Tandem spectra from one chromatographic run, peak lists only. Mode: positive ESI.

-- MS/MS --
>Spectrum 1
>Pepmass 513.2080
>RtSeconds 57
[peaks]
206.1006[4%]
205.0956[23%]
189.0725[15%]
188.0700[100%]
159.0909[5%]
146.0595[16%]
144.0812[3%]
132.0806[2%]

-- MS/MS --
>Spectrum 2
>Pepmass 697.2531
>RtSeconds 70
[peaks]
391.1483[4%]
390.1453[19%]
389.1413[100%]
332.1034[3%]
331.0996[17%]
327.1415[2%]

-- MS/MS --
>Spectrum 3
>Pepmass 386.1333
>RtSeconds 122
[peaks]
343.1360[17%]
329.1224[14%]
327.1425[25%]
321.0898[16%]
301.1263[11%]
279.0742[31%]
261.0660[12%]
219.0189[24%]
201.0078[12%]
185.0430[37%]
158.9975[12%]
145.0495[33%]
127.0390[100%]
103.0371[21%]
99.0440[13%]
97.0282[16%]

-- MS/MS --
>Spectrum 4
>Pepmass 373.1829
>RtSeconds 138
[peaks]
373.1822[100%]
194.0539[3%]
193.0475[20%]

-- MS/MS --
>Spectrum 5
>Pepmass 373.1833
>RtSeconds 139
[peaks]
373.1832[100%]
193.0477[16%]

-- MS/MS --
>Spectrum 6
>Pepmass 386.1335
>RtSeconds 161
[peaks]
371.1352[14%]
363.0944[8%]
329.1212[24%]
327.1395[49%]
321.0880[11%]
297.0832[10%]
279.0769[28%]
271.0803[10%]
261.0639[20%]
245.1010[25%]
243.0182[8%]
201.0070[9%]
191.0378[14%]
187.0610[8%]
185.0412[8%]
182.0312[10%]
173.0271[13%]
169.0463[10%]
160.0381[8%]
158.9961[11%]
145.0495[26%]
128.0406[8%]
127.0385[100%]
109.0278[11%]
103.0379[44%]
99.0459[12%]
97.0286[14%]
85.0297[12%]

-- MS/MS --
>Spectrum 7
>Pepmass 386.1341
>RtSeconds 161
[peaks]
371.1312[23%]
347.1035[16%]
329.1224[21%]
327.1412[100%]
321.0847[15%]
279.0768[28%]
261.0652[16%]
245.0995[24%]
227.1220[15%]
201.0123[18%]
169.0459[28%]
158.9956[17%]
145.0503[32%]
127.0388[87%]
103.0384[41%]
99.0435[17%]
97.0295[22%]

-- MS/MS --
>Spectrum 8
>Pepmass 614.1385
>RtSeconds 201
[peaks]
600.1433[17%]
599.1370[100%]
582.1232[7%]
581.1297[23%]
563.1122[9%]
531.0822[7%]
527.1182[26%]
509.1030[23%]
498.1088[7%]
497.1052[30%]
491.0861[9%]
481.1205[7%]
479.0930[28%]
459.0628[9%]
457.1076[8%]
453.0436[7%]
441.0458[12%]
429.0484[18%]
421.0886[7%]
411.0455[10%]
409.0941[13%]
403.0918[8%]
391.0838[7%]
381.0235[7%]
379.0794[13%]
355.0768[11%]
337.0713[10%]
325.0713[9%]

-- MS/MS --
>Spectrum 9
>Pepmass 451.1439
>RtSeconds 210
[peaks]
449.2647[26%]
387.2617[28%]
323.0770[25%]
299.0426[11%]
290.1037[24%]
289.1029[100%]
192.1403[12%]
109.0293[13%]

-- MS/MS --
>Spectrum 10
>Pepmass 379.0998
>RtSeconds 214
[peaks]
379.0970[7%]
361.1817[3%]
360.1749[8%]
335.1091[6%]
333.1848[3%]
330.1705[13%]
318.1691[14%]
305.1564[26%]
304.1531[100%]
290.1700[7%]
289.1655[6%]
288.1595[33%]
261.1678[3%]
260.1636[18%]
260.1220[3%]
232.1018[3%]
216.1365[4%]

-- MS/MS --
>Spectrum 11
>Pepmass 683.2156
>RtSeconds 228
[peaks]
683.2155[100%]
623.1988[5%]
622.2136[2%]
622.0253[4%]
621.2137[17%]
539.1780[6%]
524.2045[3%]
507.1960[4%]
506.1953[5%]
480.2251[2%]
474.1256[3%]
473.1270[14%]
411.1313[3%]
372.1430[6%]
371.0992[3%]
353.1148[4%]
327.1337[3%]
319.1268[5%]
313.0896[8%]
311.0728[3%]
301.1187[3%]
299.1393[5%]
263.0917[2%]
253.0679[3%]
185.0412[5%]
166.0842[6%]
161.0595[3%]
140.0695[4%]

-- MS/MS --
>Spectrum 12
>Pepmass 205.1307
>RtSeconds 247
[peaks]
192.0408[24%]
191.0334[100%]
179.0699[12%]
178.0246[36%]
177.0170[18%]
174.0294[5%]
164.0457[6%]
163.0380[54%]
162.0271[5%]
152.0796[5%]
151.0752[81%]
148.0501[20%]
147.0451[13%]
146.0358[6%]
145.0304[6%]
136.0506[11%]
135.1028[4%]
135.0432[19%]
134.0339[7%]
133.0281[7%]
121.0625[3%]
121.0295[3%]
119.0486[5%]
118.0417[4%]
107.0492[16%]
106.0419[3%]
105.0322[4%]
91.0536[8%]

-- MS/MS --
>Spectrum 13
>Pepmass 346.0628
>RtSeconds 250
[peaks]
334.0612[3%]
333.0566[17%]
332.0529[100%]
331.0434[5%]
317.0325[5%]
315.0471[9%]
304.0590[2%]
303.0453[4%]
302.0430[6%]
301.0359[20%]
300.0297[6%]
289.0348[11%]
273.0323[3%]
272.0311[4%]
261.0348[6%]
201.0048[3%]
169.0127[3%]
140.9853[2%]
110.9768[4%]
98.9757[6%]

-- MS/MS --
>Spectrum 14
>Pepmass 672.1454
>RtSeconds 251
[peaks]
657.1420[3%]
615.1387[10%]
614.1476[3%]
613.1516[13%]
589.0841[7%]
573.1198[3%]
571.0788[8%]
565.0892[6%]
547.0768[13%]
531.1121[3%]
463.0571[3%]
439.0544[14%]
421.0439[16%]
403.0321[5%]
370.0616[3%]
369.0563[18%]
368.0497[12%]
354.0270[3%]
353.0277[24%]
348.0807[11%]
347.0751[71%]
332.0591[3%]
330.0876[8%]
329.0837[100%]
311.0689[5%]
267.0841[7%]
185.0425[5%]
127.0382[5%]

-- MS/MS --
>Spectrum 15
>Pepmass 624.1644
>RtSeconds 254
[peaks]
622.0292[100%]
558.0162[3%]
540.0055[10%]
477.9904[4%]
475.9927[2%]
393.9701[2%]
317.0653[7%]

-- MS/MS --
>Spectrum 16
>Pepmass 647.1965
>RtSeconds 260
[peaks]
647.2025[4%]
645.2603[5%]
644.2595[10%]
347.0744[10%]
309.0965[26%]
291.0873[5%]
193.0502[9%]
179.0715[3%]
148.0468[14%]
147.0430[100%]
129.0541[4%]
127.0389[9%]

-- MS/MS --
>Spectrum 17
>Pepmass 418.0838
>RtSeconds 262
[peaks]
403.0320[11%]
348.0788[19%]
347.0761[100%]
332.0540[27%]
261.0221[6%]
219.0167[6%]
201.0029[7%]
183.0247[9%]
182.9931[8%]
173.0064[7%]
164.9856[8%]
149.1337[7%]
140.9825[5%]

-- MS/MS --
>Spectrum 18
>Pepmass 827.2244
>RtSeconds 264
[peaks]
379.0948[4%]
378.0898[20%]
377.0869[100%]
289.0912[3%]
271.0804[6%]
187.0593[7%]
145.0487[7%]
127.0383[22%]
109.0280[3%]
103.0385[4%]
99.0441[2%]
97.0290[2%]

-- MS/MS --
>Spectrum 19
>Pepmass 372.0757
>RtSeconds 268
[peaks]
293.0567[9%]
287.0597[3%]
224.0456[4%]
223.0436[100%]
217.0459[2%]
216.0364[2%]
215.0401[5%]
214.0387[96%]
205.0331[27%]
202.0350[4%]
199.0360[25%]
196.0278[15%]
193.0295[5%]
177.0538[7%]
144.0255[8%]
135.0191[3%]

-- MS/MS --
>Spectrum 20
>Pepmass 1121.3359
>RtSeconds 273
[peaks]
911.2471[3%]
595.1961[2%]
577.1772[3%]
433.1326[3%]
415.1223[3%]
397.1149[3%]
359.0769[3%]
349.1119[3%]
319.0751[2%]
318.0679[16%]
317.0652[100%]
307.1021[4%]
289.0927[8%]
272.0858[3%]
271.0802[15%]
253.0682[5%]
229.0709[2%]
205.0703[4%]
193.0846[14%]
187.0591[8%]
163.0592[4%]
161.0590[10%]
145.0490[16%]
133.0638[2%]
127.0382[17%]
109.0290[2%]
103.0386[3%]

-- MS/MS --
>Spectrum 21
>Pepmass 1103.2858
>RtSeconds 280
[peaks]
499.1429[4%]
481.1391[3%]
464.1273[4%]
463.1304[6%]
439.1252[3%]
433.1443[3%]
397.1129[6%]
379.1005[3%]
349.1096[4%]
347.0710[11%]
345.0944[2%]
318.0730[4%]
317.0668[11%]
289.0917[8%]
272.0865[2%]
271.0804[10%]
253.0693[9%]
247.0766[4%]
205.0650[4%]
194.0510[8%]
193.0484[100%]
187.0594[5%]
163.0482[2%]
145.0495[13%]
127.0377[19%]
109.0282[4%]

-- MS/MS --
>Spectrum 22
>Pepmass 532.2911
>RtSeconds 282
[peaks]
532.2907[68%]
464.2278[6%]
463.2156[3%]
462.2147[5%]
288.0823[3%]
234.1482[5%]
197.0437[3%]
167.1105[3%]
167.0870[8%]
166.0853[100%]
153.0533[6%]
139.0349[3%]
138.0907[3%]

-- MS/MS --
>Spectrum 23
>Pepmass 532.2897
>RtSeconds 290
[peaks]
532.2892[44%]
462.2096[3%]
274.0686[4%]
234.1486[2%]
167.0882[12%]
166.0860[100%]
153.0526[2%]
147.0419[2%]
139.0379[3%]

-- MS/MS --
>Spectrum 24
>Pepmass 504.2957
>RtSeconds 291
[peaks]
504.2951[64%]
502.2773[9%]
435.2197[2%]
434.2153[6%]
220.1677[3%]
206.1485[4%]
197.0450[2%]
152.1069[2%]
139.0948[12%]
138.0909[100%]
94.0664[4%]

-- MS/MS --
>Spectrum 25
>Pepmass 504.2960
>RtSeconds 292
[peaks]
504.2947[48%]
436.2295[2%]
434.2168[4%]
206.1532[3%]
197.0435[5%]
153.0529[4%]
152.1070[2%]
139.0927[10%]
138.0907[100%]

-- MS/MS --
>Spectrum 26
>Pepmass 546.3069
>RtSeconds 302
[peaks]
546.3072[61%]
476.2260[4%]
181.1037[11%]
180.1011[100%]
139.0392[2%]
94.0649[4%]

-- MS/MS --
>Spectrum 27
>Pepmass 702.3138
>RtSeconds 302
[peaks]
702.3110[100%]
616.2675[5%]
420.2010[22%]
346.1623[6%]

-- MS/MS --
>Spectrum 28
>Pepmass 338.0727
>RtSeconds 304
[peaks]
253.0532[85%]
252.0344[53%]
245.0537[11%]
244.0474[100%]
243.0324[11%]
237.0451[7%]
236.0596[14%]
235.0464[22%]
232.0430[10%]
231.0266[15%]
226.0367[16%]
223.0404[8%]
222.0275[8%]
210.0366[10%]
209.0170[14%]
208.0660[10%]
207.0635[42%]
206.0569[50%]
193.0442[8%]
179.0681[8%]
178.0615[98%]
177.0544[7%]
163.0359[18%]
159.0316[11%]
150.0274[7%]
146.0588[8%]
141.0183[7%]
86.0965[10%]

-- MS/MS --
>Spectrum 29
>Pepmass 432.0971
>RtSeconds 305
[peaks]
339.0735[2%]
338.0728[22%]
332.0752[9%]
254.0563[4%]
253.0538[97%]
247.0570[8%]
246.0453[3%]
245.0510[5%]
244.0493[88%]
235.0437[24%]
230.0500[6%]
229.0466[100%]
226.0382[11%]
223.0412[3%]
208.0670[3%]
207.0645[28%]
206.0565[4%]

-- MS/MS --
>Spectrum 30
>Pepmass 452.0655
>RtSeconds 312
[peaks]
353.0499[18%]
347.0525[2%]
320.1515[3%]
264.0400[7%]
263.0382[84%]
257.0412[12%]
256.0281[13%]
254.0330[65%]
248.0615[6%]
247.0589[33%]
247.0260[8%]
246.1136[4%]
245.0270[15%]
240.0352[7%]
239.0310[99%]
236.1682[2%]
236.0238[10%]
235.1694[14%]
232.0354[6%]
218.0511[9%]
217.1554[3%]
217.0484[100%]
217.0135[7%]
216.0421[7%]
208.0708[5%]
207.0645[56%]
202.0240[5%]
177.1269[7%]

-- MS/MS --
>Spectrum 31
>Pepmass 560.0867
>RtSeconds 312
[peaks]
558.3041[4%]
527.2807[4%]
363.0587[4%]
362.0509[7%]
354.0532[8%]
353.0493[46%]
344.0509[4%]
327.0634[11%]
313.1515[3%]
296.0090[5%]
275.0405[5%]
269.0256[3%]
264.0408[5%]
263.0388[100%]
255.0345[5%]
254.2440[5%]
254.0342[52%]
247.0591[27%]
246.0523[14%]
245.0282[21%]
236.0189[7%]
232.0369[6%]
222.0440[5%]
217.0490[6%]
213.0369[4%]
147.0446[4%]
139.0377[5%]
135.1142[4%]

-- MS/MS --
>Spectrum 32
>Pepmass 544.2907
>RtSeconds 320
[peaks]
544.2905[100%]
460.1961[3%]
458.2511[12%]
422.1780[4%]
420.2132[3%]
341.0919[3%]
263.1834[4%]
262.1777[17%]
176.1395[4%]

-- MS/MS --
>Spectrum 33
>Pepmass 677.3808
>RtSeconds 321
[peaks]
677.3792[100%]
675.3568[4%]
607.3105[3%]
460.2693[3%]
455.2242[4%]
390.1984[3%]
313.1832[4%]
312.1798[21%]
311.1756[84%]
219.1187[2%]
218.1178[16%]
203.0524[2%]
147.0430[5%]

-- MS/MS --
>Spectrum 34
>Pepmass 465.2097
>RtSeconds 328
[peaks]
465.2102[32%]
463.2916[2%]
462.2857[4%]
421.2219[2%]
393.2231[2%]
373.0726[3%]
351.1453[6%]
279.0726[3%]
246.1016[15%]
245.0994[100%]
231.0635[3%]

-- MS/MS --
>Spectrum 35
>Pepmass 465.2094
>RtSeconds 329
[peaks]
465.2097[34%]
463.2924[3%]
462.2841[7%]
358.0435[2%]
352.1483[2%]
351.1457[7%]
308.1138[4%]
261.1075[3%]
247.1032[2%]
246.1009[11%]
245.0988[100%]
199.1110[4%]
137.0221[2%]

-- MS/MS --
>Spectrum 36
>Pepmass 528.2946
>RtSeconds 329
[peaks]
528.2964[100%]
526.2684[1%]
510.2883[2%]
482.2917[1%]
480.2762[2%]
469.2784[3%]
468.2760[4%]
456.2652[2%]
455.2629[7%]
454.2601[26%]
445.2048[2%]
444.2015[5%]
443.2650[1%]
442.2591[5%]
438.2668[5%]
410.2650[1%]
390.1568[2%]
376.1372[1%]
372.1812[1%]
370.1684[2%]
369.2265[2%]
368.2232[6%]
358.1634[1%]
352.2273[1%]
338.1218[1%]
316.1179[2%]
279.0766[2%]
147.0441[1%]

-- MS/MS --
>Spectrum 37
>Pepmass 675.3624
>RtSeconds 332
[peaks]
675.3640[100%]
659.3773[4%]
597.3754[2%]
481.1764[3%]
466.2201[2%]
465.2039[3%]
460.2609[2%]
459.2536[3%]
458.2534[20%]
457.2401[7%]
455.2224[4%]
423.1680[4%]
393.2565[5%]
390.1975[3%]
379.2365[2%]
311.1766[11%]
279.0739[2%]
250.1801[2%]
219.1191[5%]
218.1167[32%]
201.0382[2%]
148.0409[2%]
147.0437[17%]
109.0996[2%]

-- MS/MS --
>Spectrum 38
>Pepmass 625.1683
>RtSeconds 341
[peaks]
623.0319[19%]
622.0284[100%]
558.0159[4%]
540.0056[12%]
477.9882[5%]
475.9936[2%]
415.9718[2%]
393.9704[2%]
339.0833[10%]

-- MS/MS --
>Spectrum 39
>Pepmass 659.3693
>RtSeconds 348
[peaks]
659.3705[100%]
657.3556[2%]
641.3677[1%]
600.3500[1%]
599.3499[2%]
597.3669[1%]
586.3407[2%]
585.3328[5%]
541.3381[3%]
514.3302[1%]
513.3374[1%]
444.2677[1%]
443.2638[4%]
442.2589[22%]
438.2206[1%]
437.2120[1%]
424.2457[1%]
423.1685[1%]
382.2381[2%]
369.2228[1%]
368.2220[4%]
219.1197[4%]
218.1171[29%]
148.0455[1%]
147.0429[14%]
135.1138[1%]
119.0486[1%]

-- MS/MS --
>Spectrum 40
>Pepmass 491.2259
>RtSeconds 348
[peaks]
491.2260[53%]
424.1641[6%]
423.1637[33%]
422.1481[7%]
421.1451[40%]
379.1717[5%]
377.1610[4%]
348.2558[7%]
309.0961[4%]
307.0788[4%]
272.1160[10%]
271.1144[100%]
243.1053[6%]
214.0237[4%]
204.0551[8%]
203.0530[58%]
202.0393[5%]
201.0361[76%]
199.1082[9%]
185.0429[8%]
147.0429[4%]
107.0848[5%]

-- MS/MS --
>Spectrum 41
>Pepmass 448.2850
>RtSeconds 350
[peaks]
448.2853[100%]
379.2136[3%]
334.2082[3%]
310.1473[2%]
286.2448[3%]
285.2388[23%]
284.2378[100%]
272.1654[3%]
217.1776[6%]
216.1741[25%]
215.1654[15%]
214.1586[2%]
165.0558[10%]
164.0473[7%]
147.1041[13%]
147.0438[16%]
146.0958[7%]
124.0463[3%]
123.0433[19%]
121.0628[3%]
119.0488[8%]
95.0488[2%]

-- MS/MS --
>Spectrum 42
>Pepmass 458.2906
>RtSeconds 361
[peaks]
458.2925[59%]
456.3095[4%]
412.2442[4%]
334.1654[4%]
304.2223[4%]
288.1188[6%]
258.1849[6%]
237.1298[22%]
236.1273[100%]
221.1033[8%]
219.1017[8%]
218.1197[4%]
207.0950[3%]
193.0898[4%]
190.1254[7%]
167.0689[10%]
135.1165[4%]

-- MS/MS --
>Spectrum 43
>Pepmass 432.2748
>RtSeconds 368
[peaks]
432.2745[100%]
430.2990[9%]
372.2533[4%]
291.1819[3%]
230.0906[2%]
229.0887[11%]
228.0860[95%]
210.0761[16%]
192.0627[2%]
180.0644[5%]
173.1349[2%]
164.0716[2%]
155.0515[2%]
154.0491[52%]
138.0892[3%]
138.0567[4%]

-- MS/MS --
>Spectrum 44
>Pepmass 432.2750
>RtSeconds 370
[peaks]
432.2743[58%]
283.1466[4%]
282.1483[10%]
274.1793[9%]
229.0889[8%]
228.0854[100%]
211.0792[3%]
210.0738[16%]
180.0650[4%]
164.0708[3%]
161.1322[4%]
154.0502[39%]
138.0525[4%]

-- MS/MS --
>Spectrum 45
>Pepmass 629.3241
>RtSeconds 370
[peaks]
629.3217[43%]
626.3859[10%]
445.2732[4%]
444.2725[8%]
443.2628[25%]
442.2585[100%]
424.2495[6%]
368.2211[9%]
188.0720[10%]
147.0437[5%]
146.0578[8%]
135.1180[6%]

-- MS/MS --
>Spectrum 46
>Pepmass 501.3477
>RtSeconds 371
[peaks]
501.3481[100%]
418.2588[2%]
417.2548[6%]
285.2396[11%]
284.2369[47%]
256.2066[2%]
219.1203[11%]
218.1171[63%]
215.1662[2%]
200.1428[5%]
148.0468[6%]
147.0435[75%]
119.0483[2%]

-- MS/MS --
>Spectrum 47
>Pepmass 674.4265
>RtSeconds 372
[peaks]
674.4230[27%]
645.2191[4%]
608.3668[5%]
607.3661[34%]
606.3643[100%]
589.3501[6%]
588.3499[11%]
570.3453[5%]
560.3603[6%]
444.3108[11%]
443.1367[5%]
427.2985[5%]
426.2994[10%]
425.1107[15%]
358.2332[5%]
302.1739[5%]
250.1797[10%]
147.0438[6%]

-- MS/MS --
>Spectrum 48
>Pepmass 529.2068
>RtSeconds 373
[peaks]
484.3440[11%]
313.1278[7%]
291.0776[9%]
285.2355[11%]
284.2383[38%]
248.1279[100%]
221.1190[15%]
203.1053[19%]
177.0539[79%]
148.0466[13%]
147.0432[68%]
135.1167[38%]
135.0442[9%]
127.0374[17%]
119.0506[8%]

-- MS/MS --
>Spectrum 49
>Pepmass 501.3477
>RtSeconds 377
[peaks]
501.3473[100%]
432.2745[3%]
431.2702[2%]
417.2527[5%]
363.2021[2%]
285.2389[8%]
284.2364[38%]
256.2065[4%]
242.1887[2%]
228.1750[3%]
219.1198[10%]
218.1167[74%]
216.1713[2%]
215.1661[5%]
214.1575[4%]
148.0462[9%]
147.0433[93%]
146.0957[4%]
119.0489[2%]

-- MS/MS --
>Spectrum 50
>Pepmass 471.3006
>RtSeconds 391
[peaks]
471.3019[16%]
342.2422[3%]
286.2474[2%]
285.2401[22%]
284.2368[100%]
216.1724[5%]
215.1653[9%]
214.1572[2%]
189.0733[6%]
188.0703[30%]
170.0600[2%]
147.1025[4%]
147.0609[3%]
146.0952[6%]
146.0590[24%]
145.0877[2%]
144.0806[6%]
118.0647[3%]

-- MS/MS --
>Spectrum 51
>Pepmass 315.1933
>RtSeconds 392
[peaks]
315.1918[9%]
204.0368[17%]
203.0338[100%]
175.0391[3%]
159.0445[11%]
148.0470[5%]
147.0440[21%]
131.0482[5%]
105.0334[2%]

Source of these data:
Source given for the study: food metagenome
MS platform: maXis
Preparation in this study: Standard ethanol extraction of food; C18 reversed-phase UHPLC, Bruker maXis Impact QTOF, positive polarity LC-MS/MS.
Run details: material: Lemon_peel; extract: ethanol; method: C18 UHPLC, positive mode, maXis Impact
Title: GFOP - Food - plate26 fruit/veg mixed
MassIVE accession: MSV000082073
